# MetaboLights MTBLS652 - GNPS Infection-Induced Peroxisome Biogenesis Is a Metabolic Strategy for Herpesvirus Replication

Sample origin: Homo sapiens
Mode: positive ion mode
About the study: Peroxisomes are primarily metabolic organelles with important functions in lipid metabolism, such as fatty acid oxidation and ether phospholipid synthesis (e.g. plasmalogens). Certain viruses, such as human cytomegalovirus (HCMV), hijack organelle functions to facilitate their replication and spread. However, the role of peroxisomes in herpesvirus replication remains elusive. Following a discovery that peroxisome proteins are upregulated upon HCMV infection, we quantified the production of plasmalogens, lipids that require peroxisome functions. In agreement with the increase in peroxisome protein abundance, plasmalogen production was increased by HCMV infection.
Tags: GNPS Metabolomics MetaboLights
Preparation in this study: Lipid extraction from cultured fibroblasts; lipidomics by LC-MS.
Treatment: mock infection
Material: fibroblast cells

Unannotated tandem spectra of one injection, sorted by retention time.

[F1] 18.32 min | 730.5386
top: 494.083 / 476.210. mid: 589.279 / 547.274 / 522.071 / 504.232 / 476.945 / 475.688 / 448.171. low: 495.129 / 479.294.

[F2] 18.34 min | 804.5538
top: 786.241 / 619.301 / 476.179. high: 785.343 / 568.094 / 550.361 / 549.807 / 494.148. mid: 758.133 / 745.235 / 744.082 / 743.460 / 726.333 / 663.376 / 621.230 / 618.677 / 548.598 / 526.269 / 524.188 / 522.104 / 520.155 / 450.304.

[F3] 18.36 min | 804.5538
top: 786.294 / 619.185 / 568.178 / 476.238. high: 785.741 / 785.107 / 745.211 / 744.215 / 621.378 / 550.008 / 494.087. mid: 768.493 / 757.758 / 675.560 / 620.433 / 570.047 / 552.203 / 548.058 / 523.721 / 520.338 / 505.292 / 475.532.

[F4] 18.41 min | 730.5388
top: 494.154 / 476.111. mid: 589.221 / 547.303 / 503.764 / 448.266. low: 670.154 / 493.539 / 465.750.

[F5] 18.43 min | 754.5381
top: 694.130. high: 695.241. mid: 693.028 / 613.169 / 571.100 / 570.244 / 526.281 / 520.312 / 516.233 / 504.315 / 502.163 / 500.253 / 498.344 / 490.225 / 478.016 / 472.193 / 468.266 / 450.237. low: 493.992.

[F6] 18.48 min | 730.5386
top: 494.126 / 476.150. mid: 680.451 / 669.802 / 547.175 / 504.122 / 450.103. low: 522.360.

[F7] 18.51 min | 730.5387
top: 494.208 / 476.148. mid: 681.066 / 547.078 / 448.367. low: 588.803 / 502.077 / 493.676 / 466.347.

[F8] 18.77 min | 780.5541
top: 526.150 / 494.139 / 476.131. high: 639.197 / 544.197. mid: 762.749 / 760.228 / 721.221 / 638.520 / 597.378 / 552.206 / 506.858 / 504.106 / 498.088 / 492.302 / 450.190. low: 720.049 / 474.068 / 378.265.

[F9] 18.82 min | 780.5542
top: 638.976 / 526.222 / 494.178 / 476.130. high: 721.070 / 597.433 / 544.277. mid: 763.161 / 762.084 / 744.061 / 737.000 / 734.001 / 720.203 / 698.490 / 639.524 / 607.428 / 552.564 / 525.450 / 516.149 / 498.396 / 475.064 / 449.954.

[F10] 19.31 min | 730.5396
top: 494.149 / 476.184. mid: 712.319 / 680.671 / 547.174 / 492.097 / 478.301 / 474.294 / 450.135. low: 522.034 / 520.245 / 502.386 / 501.843 / 465.885.

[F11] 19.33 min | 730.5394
top: 494.111 / 476.151. high: 474.183. mid: 547.278 / 520.170 / 502.096 / 492.160 / 478.303 / 450.150. low: 712.817 / 417.193.

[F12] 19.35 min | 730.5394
top: 494.205 / 476.096. high: 478.202. mid: 712.597 / 686.987 / 547.254 / 502.184 / 491.988 / 474.080 / 468.106 / 450.034.

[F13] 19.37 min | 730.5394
top: 494.131 / 476.054. high: 474.054. mid: 680.703 / 547.229 / 501.985 / 495.971 / 491.974 / 478.296 / 476.678 / 468.192 / 465.871 / 450.199 / 448.287. low: 237.237.

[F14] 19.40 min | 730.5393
top: 494.177 / 476.116. high: 547.273 / 474.130. mid: 700.650 / 602.375 / 520.143 / 496.258 / 492.135 / 478.352 / 468.091. low: 450.127 / 311.102.

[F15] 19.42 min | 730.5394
top: 494.104 / 476.108. mid: 696.685 / 599.377 / 547.555 / 520.313 / 502.310 / 496.382 / 495.872 / 492.128 / 478.228 / 474.140 / 450.328. low: 680.399 / 584.699 / 504.235 / 497.025 / 477.319 / 392.208.

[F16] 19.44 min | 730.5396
top: 494.233 / 476.228. high: 478.319. mid: 680.493 / 547.248 / 502.184 / 493.672 / 492.169 / 477.103 / 474.095. low: 684.774 / 520.327 / 496.451 / 475.582 / 450.374.

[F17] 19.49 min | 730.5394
top: 680.658 / 494.105 / 476.147. high: 474.186. mid: 547.334 / 502.258 / 496.053 / 492.102 / 478.218 / 450.306 / 236.892. low: 589.488 / 494.731 / 392.220.

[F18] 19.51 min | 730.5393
top: 680.530 / 476.075. high: 547.270 / 494.140 / 478.153 / 237.075. mid: 711.779 / 681.058 / 589.314 / 522.276 / 504.181 / 503.577 / 502.127 / 496.081 / 492.101 / 476.756 / 474.231 / 450.051 / 448.124 / 427.316. low: 626.118 / 520.329.

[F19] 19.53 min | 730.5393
top: 680.681 / 476.056. high: 494.123 / 236.905. mid: 603.061 / 547.195 / 496.181 / 492.250 / 478.114 / 474.164 / 450.043 / 310.973. low: 679.751 / 674.443 / 448.098.

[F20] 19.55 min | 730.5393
top: 680.590. high: 494.135 / 476.099 / 236.940. mid: 547.189 / 492.343 / 478.228 / 474.006. low: 370.867.

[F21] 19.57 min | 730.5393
top: 680.620. high: 236.922. mid: 494.073 / 476.125. low: 478.137.

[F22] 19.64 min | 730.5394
top: 680.616. high: 236.928. mid: 494.234 / 476.142. low: 474.101.

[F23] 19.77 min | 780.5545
top: 524.109 / 496.176. high: 721.269 / 720.066 / 478.297. mid: 758.909 / 737.074 / 720.767 / 638.326 / 606.079 / 597.374 / 595.776 / 541.976 / 476.041.

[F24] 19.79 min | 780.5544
top: 720.183 / 524.138 / 496.099 / 478.255. high: 596.272. mid: 762.528 / 721.160 / 719.172 / 639.404 / 637.294 / 597.345 / 541.949 / 526.127. low: 502.329 / 239.936.

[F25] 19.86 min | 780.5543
top: 720.168 / 524.146 / 496.143 / 478.142. high: 721.129. mid: 719.142 / 638.606 / 596.215 / 541.974 / 526.245 / 403.030 / 391.189. low: 597.281 / 313.234.

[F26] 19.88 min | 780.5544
top: 720.141 / 524.167 / 496.142 / 478.228. high: 721.107. mid: 759.873 / 693.391 / 639.245 / 597.201 / 596.264 / 567.868 / 542.095 / 476.277. low: 758.529 / 719.469.

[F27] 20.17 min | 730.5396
top: 680.629. high: 236.939. mid: 496.049 / 492.133 / 478.107 / 474.121.

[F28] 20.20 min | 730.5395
top: 680.628. high: 236.960. mid: 492.048 / 478.331 / 474.120.

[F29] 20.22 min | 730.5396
top: 680.610. high: 236.950. mid: 496.288 / 478.211 / 474.075. low: 492.114.

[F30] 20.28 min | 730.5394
top: 680.591. mid: 496.086 / 492.182 / 478.158 / 474.218 / 236.935.
